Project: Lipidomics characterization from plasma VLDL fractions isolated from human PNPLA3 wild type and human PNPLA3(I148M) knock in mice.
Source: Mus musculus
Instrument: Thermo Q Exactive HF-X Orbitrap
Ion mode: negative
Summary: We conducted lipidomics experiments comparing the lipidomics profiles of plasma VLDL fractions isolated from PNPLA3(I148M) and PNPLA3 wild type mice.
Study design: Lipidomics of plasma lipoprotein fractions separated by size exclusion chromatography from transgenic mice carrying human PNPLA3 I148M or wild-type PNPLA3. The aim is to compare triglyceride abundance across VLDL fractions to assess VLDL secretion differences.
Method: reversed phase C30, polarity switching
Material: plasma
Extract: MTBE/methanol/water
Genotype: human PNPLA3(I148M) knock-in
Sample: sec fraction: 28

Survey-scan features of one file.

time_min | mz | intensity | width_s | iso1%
13.16 | 797.6064 | 2.6e7 | 11 | 44
13.16 | 796.6002 | 1.6e6 | 11 | -
13.16 | 725.6431 | 4.8e5 | 11 | 55
13.16 | 866.5953 | 4.1e5 | 13 | 36
13.17 | 885.5521 | 5.1e7 | 8 | 53
13.17 | 953.5393 | 1.3e6 | 9 | 57
13.17 | 306.1061 | 5.6e5 | 8 | -
13.17 | 221.3876 | 4.8e5 | 8 | 19
13.17 | 793.6308 | 4.2e5 | 15 | -
13.19 | 813.5996 | 7.0e5 | 13 | 51
13.19 | 265.0715 | 5.0e5 | 65 | -
13.20 | 740.5256 | 7.1e5 | 9 | 47
13.23 | 828.5783 | 1.2e7 | 10 | 53
13.23 | 836.5829 | 8.8e5 | 12 | -
13.23 | 790.5624 | 5.4e5 | 12 | 44
13.24 | 896.5658 | 5.2e5 | 10 | 45
13.26 | 852.5779 | 1.6e6 | 12 | 55
13.26 | 862.5992 | 4.9e5 | 10 | 62
13.27 | 746.5152 | 4.8e6 | 8 | 45
13.32 | 854.5930 | 1.5e6 | 13 | 53
13.32 | 249.0436 | 8.2e5 | 16 | -
13.33 | 772.5307 | 7.7e5 | 10 | 55
13.35 | 810.5677 | 1.3e6 | 10 | 53
13.35 | 248.9051 | 5.2e5 | 8 | -
13.36 | 861.5519 | 3.3e6 | 7 | 52
13.47 | 840.5780 | 1.6e6 | 11 | 52
13.48 | 709.5537 | 2.7e6 | 7 | 43
13.48 | 226.9785 | 7.5e5 | 37 | -
13.48 | 249.0484 | 7.3e5 | 8 | -
13.56 | 346.8723 | 1.7e6 | 10 | -
13.56 | 248.9010 | 8.5e5 | 40 | -
13.56 | 356.9013 | 6.3e5 | 11 | -
13.57 | 748.5306 | 2.2e6 | 9 | 46
13.57 | 348.8700 | 1.4e6 | 10 | -
13.57 | 560.8767 | 5.9e5 | 10 | -
13.64 | 312.0430 | 7.3e5 | 36 | 10
13.66 | 249.0496 | 5.8e5 | 4 | -
13.67 | 346.8723 | 1.5e6 | 6 | -
13.67 | 348.8700 | 1.3e6 | 6 | -
13.67 | 560.8767 | 5.1e5 | 6 | -
13.69 | 816.5781 | 2.6e6 | 11 | 51
13.69 | 812.5833 | 1.7e6 | 13 | 55
13.72 | 722.5150 | 2.3e6 | 8 | 48
13.72 | 838.5988 | 1.5e6 | 13 | 57
13.75 | 248.8972 | 6.1e5 | 5 | -
13.78 | 887.5677 | 3.0e6 | 7 | 51
13.78 | 249.0459 | 8.3e5 | 18 | -
13.78 | 383.0802 | 4.4e5 | 38 | 19
13.81 | 248.9044 | 6.6e5 | 9 | -
13.85 | 904.6096 | 5.4e5 | 10 | 70
13.93 | 878.5940 | 2.5e7 | 10 | 56
13.93 | 946.5815 | 1.1e6 | 9 | 58
13.94 | 788.5830 | 6.4e5 | 12 | 45
13.96 | 775.5993 | 1.3e6 | 10 | 52
13.97 | 778.5625 | 5.5e6 | 10 | 47
14.00 | 724.5309 | 5.5e5 | 9 | 44
14.00 | 698.5148 | 4.4e5 | 6 | 52
14.04 | 940.5533 | 4.5e5 | 13 | 45
14.04 | 552.8773 | 4.4e5 | 21 | -
14.04 | 899.5692 | 4.2e5 | 7 | 42
14.06 | 201.1441 | 6.3e5 | 11 | 13
14.07 | 804.5783 | 6.4e7 | 10 | 49
14.07 | 872.5654 | 2.4e6 | 12 | 47
14.07 | 201.1501 | 4.3e5 | 11 | 18
14.12 | 744.5553 | 5.7e5 | 8 | -
14.13 | 249.0466 | 7.5e5 | 22 | -
14.19 | 830.5940 | 5.1e6 | 14 | 51
14.19 | 346.8722 | 5.7e5 | 7 | -
14.20 | 248.8971 | 5.2e5 | 10 | -
14.20 | 827.6305 | 4.3e5 | 10 | 53
14.23 | 790.5413 | 3.6e6 | 7 | 52
14.23 | 832.6005 | 7.9e5 | 14 | -
14.25 | 249.0418 | 4.9e5 | 5 | -
14.25 | 348.8700 | 4.2e5 | 8 | -
14.29 | 426.9683 | 1.4e6 | 62 | 10
14.29 | 504.9006 | 7.1e5 | 51 | -
14.29 | 506.8975 | 4.5e5 | 50 | -
14.30 | 538.8612 | 4.0e5 | 50 | 20
14.32 | 854.5939 | 5.5e7 | 10 | 52
14.32 | 922.5814 | 2.3e6 | 11 | 57
14.32 | 502.9036 | 6.3e5 | 49 | -
14.32 | 518.9160 | 5.7e5 | 51 | -
14.32 | 213.6481 | 5.5e5 | 10 | 15
14.32 | 516.9190 | 5.3e5 | 50 | -
14.32 | 247.1053 | 4.4e5 | 56 | -
14.32 | 801.6147 | 4.2e5 | 10 | 40
14.33 | 468.9422 | 4.5e5 | 53 | 20
14.35 | 887.5669 | 8.2e5 | 7 | 54
14.41 | 346.8723 | 7.2e5 | 7 | -
14.41 | 248.9028 | 7.1e5 | 24 | -
14.41 | 348.8699 | 5.1e5 | 7 | -
14.41 | 356.9012 | 4.0e5 | 9 | -
14.42 | 881.6125 | 6.9e5 | 19 | 30
14.48 | 1027.8683 | 2.9e6 | 10 | 71
14.48 | 858.6104 | 4.1e5 | 18 | 19
14.50 | 249.0421 | 5.2e5 | 8 | -
14.51 | 1007.8995 | 6.9e5 | 8 | 70
14.51 | 520.9129 | 4.0e5 | 50 | -
14.54 | 289.1157 | 1.6e6 | 53 | 12
14.55 | 830.5943 | 6.9e7 | 11 | 49
